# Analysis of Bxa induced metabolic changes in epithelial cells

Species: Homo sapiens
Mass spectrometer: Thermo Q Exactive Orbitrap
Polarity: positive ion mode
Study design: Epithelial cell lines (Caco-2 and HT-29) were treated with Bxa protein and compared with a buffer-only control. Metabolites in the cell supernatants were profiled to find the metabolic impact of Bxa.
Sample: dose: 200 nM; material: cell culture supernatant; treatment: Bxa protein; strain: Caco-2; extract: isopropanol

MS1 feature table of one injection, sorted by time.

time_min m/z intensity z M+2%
1.71 350.181 1.9e4 - -
1.71 99.080 1.9e4 - -
1.72 318.191 1.6e5 1 -
1.72 257.057 7.1e4 - -
1.72 414.234 6.8e4 1 21
1.72 99.044 5.2e4 - -
1.72 432.192 5.1e4 - -
1.72 304.176 3.8e4 - -
1.72 374.218 3.8e4 - -
1.72 315.134 3.4e4 - -
1.72 157.086 3.4e4 - -
1.72 404.228 3.1e4 - -
1.72 258.170 3.0e4 - -
1.72 171.102 2.6e4 - -
1.72 311.185 2.4e4 - -
1.72 290.196 2.3e4 - -
1.72 362.181 2.2e4 - -
1.72 402.249 2.0e4 - -
1.72 295.191 2.0e4 - -
1.72 345.264 1.9e4 - -
1.72 350.218 1.8e4 - -
1.72 311.147 1.7e4 - -
1.72 97.065 6.3e4 - -
1.72 332.171 4.5e4 - -
1.72 420.260 3.8e4 - -
1.72 255.159 3.4e4 - -
1.72 426.234 3.2e4 - -
1.72 276.144 2.9e4 - -
1.72 360.238 2.6e4 - -
1.72 346.186 2.6e4 - -
1.72 137.096 2.5e4 - -
1.72 330.191 2.3e4 - -
1.72 394.208 2.3e4 - -
1.72 244.154 2.3e4 - -
1.72 237.149 2.1e4 - -
1.72 251.164 1.8e4 - -
1.72 297.170 1.8e4 - -
1.73 115.075 1.8e5 - -
1.73 413.230 7.5e4 - -
1.73 538.520 6.7e4 1 -
1.73 641.261 6.6e4 1 -
1.73 340.197 6.3e4 - -
1.73 455.226 3.4e4 - -
1.73 262.165 3.3e4 - -
1.73 269.211 2.8e4 - -
1.73 309.205 2.8e4 - -
1.73 438.270 2.7e4 - -
1.73 420.223 2.7e4 - -
1.73 211.133 2.7e4 - -
1.73 277.101 2.0e4 - -
1.73 320.171 3.3e4 - -
1.73 153.091 2.4e4 - -
1.73 406.208 2.3e4 - -
1.73 229.143 2.3e4 - -
1.73 167.107 2.1e4 - -
1.73 520.509 1.9e4 - -
1.73 299.149 1.7e4 - -
1.74 444.309 9.9e4 1 -
1.74 409.178 8.7e4 1 -
1.74 359.207 6.8e4 1 -
1.74 352.197 5.7e4 - -
1.74 345.152 5.4e4 - -
1.74 299.162 3.5e4 - -
1.74 364.197 2.9e4 - -
1.74 331.175 2.8e4 - -
1.74 127.075 2.0e4 - -
1.74 431.189 1.7e4 - -
1.74 421.233 1.2e5 1 -
1.74 395.233 6.4e4 - -
1.74 341.196 5.3e4 1 -
1.74 464.250 5.1e4 - -
1.75 274.165 1.0e5 1 -
1.75 366.373 6.8e4 1 -
1.75 364.233 4.3e4 - -
1.75 340.358 4.2e4 - -
1.75 272.149 3.4e4 - -
1.75 256.227 3.1e4 - -
1.75 316.176 2.6e4 - -
1.75 477.231 2.2e4 - -
1.75 441.210 1.9e4 - -
1.75 353.158 1.8e4 - -
1.75 271.115 1.8e4 - -
1.76 254.212 6.2e4 - -
1.76 232.133 5.1e4 1 -
1.76 357.152 3.3e4 - -
1.76 522.292 2.8e4 - -
1.76 272.222 2.7e4 - -
1.76 403.200 2.7e4 - -
1.76 257.138 2.3e4 - -
1.76 339.142 2.1e4 - -
1.76 369.152 1.7e4 - -
1.76 381.218 1.3e5 1 -
1.76 218.118 8.8e4 1 -
1.76 367.202 3.9e4 - -
1.76 381.189 3.3e4 - -
1.76 397.184 2.5e4 - -
1.76 611.251 2.4e4 1 -
1.76 109.101 2.1e4 - -
1.76 321.316 2.0e4 - -
1.76 628.184 1.9e4 - -
1.77 191.143 1.9e5 1 -
1.77 173.132 1.8e5 1 -
1.77 392.228 1.4e5 1 -
1.77 375.202 6.2e4 1 -
1.77 723.661 5.1e4 1 -
1.77 376.233 4.8e4 - -
1.77 771.646 4.4e4 1 -
1.77 227.164 4.1e4 - -
1.77 250.178 3.9e4 - -
1.77 192.151 2.9e4 - -
1.77 370.296 2.9e4 - -
1.77 415.212 2.6e4 - -
1.77 432.239 2.5e4 - -
1.77 121.101 2.3e4 - -
1.77 415.195 2.3e4 - -
1.77 396.237 1.9e4 - -
1.77 508.276 1.9e4 - -
1.77 385.184 1.9e4 - -
1.77 170.154 1.8e4 - -
1.77 147.117 1.8e4 - -
1.77 431.385 1.3e5 1 -
1.77 450.270 1.1e5 1 -
1.77 163.148 6.7e4 - -
1.77 193.159 4.8e4 - -
1.77 95.085 4.0e4 - -
1.77 181.159 3.9e4 - -
1.77 508.312 3.9e4 1 -
1.77 403.194 3.8e4 - -
1.77 175.148 3.0e4 - -
1.77 368.316 2.7e4 - -
1.77 242.175 2.6e4 - -
1.77 149.132 2.1e4 - -
1.77 267.207 2.0e4 - -
1.78 404.220 9.9e4 1 -
1.78 336.326 7.7e4 - -
1.78 211.169 5.2e4 - -
1.78 320.207 5.1e4 - -
1.78 419.228 3.2e4 - -
1.78 295.115 2.6e4 - -
1.78 283.115 1.9e4 - -
1.78 369.080 1.5e5 1 -
1.78 278.160 6.3e4 - -
1.78 432.251 5.4e4 1 -
1.78 260.150 4.7e4 - -
1.78 214.180 3.6e4 - -
1.78 339.105 1.8e4 - -
1.79 310.311 8.0e4 1 -
1.79 387.181 7.3e4 1 -
1.79 404.207 6.2e4 1 -
1.79 398.239 4.1e4 - -
1.79 237.185 3.1e4 - -
1.79 356.280 2.4e4 - -
1.79 269.138 1.8e4 - -
1.79 317.123 1.8e4 - -
1.80 290.160 1.6e5 1 -
1.80 295.111 5.3e4 - -
1.80 650.323 3.8e4 - -
1.80 410.239 2.7e4 - -
1.80 239.128 2.0e4 - -
1.80 366.213 1.8e4 - -
1.80 392.315 1.8e4 - -
1.80 282.279 4.0e4 - -
1.80 478.198 4.0e4 - -
1.80 200.164 2.4e4 - -
1.81 329.158 4.9e4 - -
1.81 242.212 2.4e4 - -
1.81 381.148 2.1e4 - -
1.81 352.233 1.7e4 - -
1.81 354.337 6.2e4 1 -
1.81 378.358 1.8e4 - -
1.82 324.202 6.5e4 - -
1.82 304.015 3.4e4 - -
1.82 192.138 1.8e4 - -
1.82 265.270 1.8e4 - -
1.83 266.349 4.3e4 - -
1.83 561.312 3.4e4 1 -
1.83 364.343 3.4e4 - -
1.83 264.740 2.8e4 3 -
1.83 263.663 1.8e4 - -
1.83 352.322 2.0e5 1 -
1.83 286.986 1.6e5 - -
1.83 308.046 1.6e5 - -
1.83 281.035 1.5e5 - -
1.83 256.003 1.1e5 - -
1.83 529.000 9.8e4 - -
1.83 350.327 8.5e4 1 -
1.83 338.093 7.0e4 - -
1.83 280.999 4.5e4 - -
1.83 263.667 4.4e4 - -
1.83 333.300 4.4e4 1 -
1.83 460.963 4.1e4 - -
1.83 296.046 4.0e4 - -
1.83 265.266 3.5e4 - -
1.83 74.096 3.2e4 - -
1.83 524.254 1.8e4 - -
1.83 451.165 1.8e4 - -
1.83 269.035 1.8e4 - -
1.84 264.738 2.2e4 3 -
1.84 173.453 2.0e4 - -
1.84 595.256 1.8e4 - -
